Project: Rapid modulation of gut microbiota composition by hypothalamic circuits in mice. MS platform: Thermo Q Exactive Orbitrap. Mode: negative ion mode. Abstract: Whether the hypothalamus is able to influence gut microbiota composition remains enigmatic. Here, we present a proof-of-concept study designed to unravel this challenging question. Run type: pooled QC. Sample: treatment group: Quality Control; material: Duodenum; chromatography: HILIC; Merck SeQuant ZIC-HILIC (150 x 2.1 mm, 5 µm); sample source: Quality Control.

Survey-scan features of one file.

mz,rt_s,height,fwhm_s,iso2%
92.011,1749,6.2e4,26,-
182.970,1749,3.7e4,23,-
191.108,1749,3.2e4,38,-
121.042,1749,3.2e4,42,-
190.856,1749,3.0e4,77,-
356.172,1749,2.5e4,19,-
182.982,1752,3.6e5,77,-
410.162,1752,2.5e4,19,-
159.846,1755,1.1e5,122,-
181.901,1755,4.9e4,128,-
92.010,1755,4.4e4,48,-
154.933,1755,3.5e4,132,-
307.873,1755,3.2e4,35,-
222.903,1755,2.6e4,22,-
362.973,1755,2.3e4,16,-
183.005,1762,1.2e5,80,-
118.905,1762,7.8e4,215,-
146.973,1762,7.7e4,58,-
83.025,1765,3.1e5,16,-
185.896,1765,2.1e4,64,-
222.896,1771,4.4e4,83,-
138.908,1771,2.4e4,51,-
130.052,1774,3.5e4,96,-
182.965,1774,2.9e4,51,-
112.991,1778,8.8e4,103,-
220.927,1778,3.9e4,32,-
173.010,1778,3.4e4,100,-
349.858,1778,2.5e4,22,-
90.981,1781,1.7e5,54,-
147.971,1781,2.6e4,80,-
106.042,1781,2.4e4,22,-
182.983,1784,3.6e5,29,-
182.975,1784,7.6e4,71,-
150.993,1784,5.8e4,128,-
91.028,1787,1.8e5,55,-
193.880,1787,6.8e4,48,-
61.990,1787,6.7e4,16,-
299.919,1787,2.2e4,29,-
183.055,1790,7.5e4,96,-
85.005,1790,5.0e4,61,-
332.916,1790,4.3e4,83,-
101.982,1790,3.7e4,51,-
120.929,1790,3.4e4,106,-
132.022,1790,2.8e4,39,-
195.052,1790,2.7e4,26,-
246.927,1790,2.5e4,35,-
339.927,1790,2.5e4,26,-
112.005,1790,2.4e4,42,-
166.027,1790,2.2e4,26,-
138.032,1794,9.0e4,112,-
228.903,1794,5.0e4,219,-
295.820,1794,2.8e4,35,-
168.833,1794,2.5e4,42,-
154.920,1794,2.5e4,32,-
155.011,1794,2.5e4,32,-
127.053,1794,2.2e4,23,-
188.889,1794,2.1e4,61,-
112.955,1794,1.8e4,45,-
297.985,1797,3.5e4,77,-
121.042,1797,2.8e4,155,-
399.275,1797,2.8e4,61,-
253.835,1797,2.7e4,52,-
146.022,1797,2.5e4,67,-
177.914,1797,1.8e4,23,-
82.972,1800,3.9e5,26,-
91.019,1800,4.2e4,71,-
118.052,1803,3.3e4,145,-
194.083,1803,2.3e4,42,-
201.984,1803,2.2e4,26,-
117.057,1803,2.0e4,35,-
83.025,1807,4.0e5,48,-
182.923,1807,6.7e4,96,-
137.012,1807,2.8e4,52,-
213.000,1807,2.6e4,19,-
112.983,1810,7.3e4,55,-
112.017,1810,3.4e4,109,-
177.042,1810,2.8e4,23,-
158.083,1810,2.4e4,96,-
178.844,1810,2.3e4,35,-
179.022,1810,1.8e4,22,-
66.010,1813,3.6e5,161,-
137.000,1813,5.4e4,157,-
183.019,1813,3.0e4,68,-
265.850,1813,2.0e4,16,-
182.983,1816,4.2e5,32,-
140.987,1816,1.1e5,109,-
210.843,1816,3.7e4,64,-
109.017,1816,3.2e4,29,-
189.078,1816,2.2e4,35,-
114.993,1816,1.8e4,32,-
91.028,1819,1.6e5,45,-
112.897,1819,2.9e4,55,-
66.010,1823,3.9e5,10,-
72.943,1823,9.5e4,77,-
303.233,1823,2.2e4,16,-
162.914,1823,2.0e4,45,-
68.014,1826,2.5e4,45,-
119.950,1829,4.8e4,97,-
293.177,1829,4.6e4,106,-
137.000,1829,4.3e4,16,-
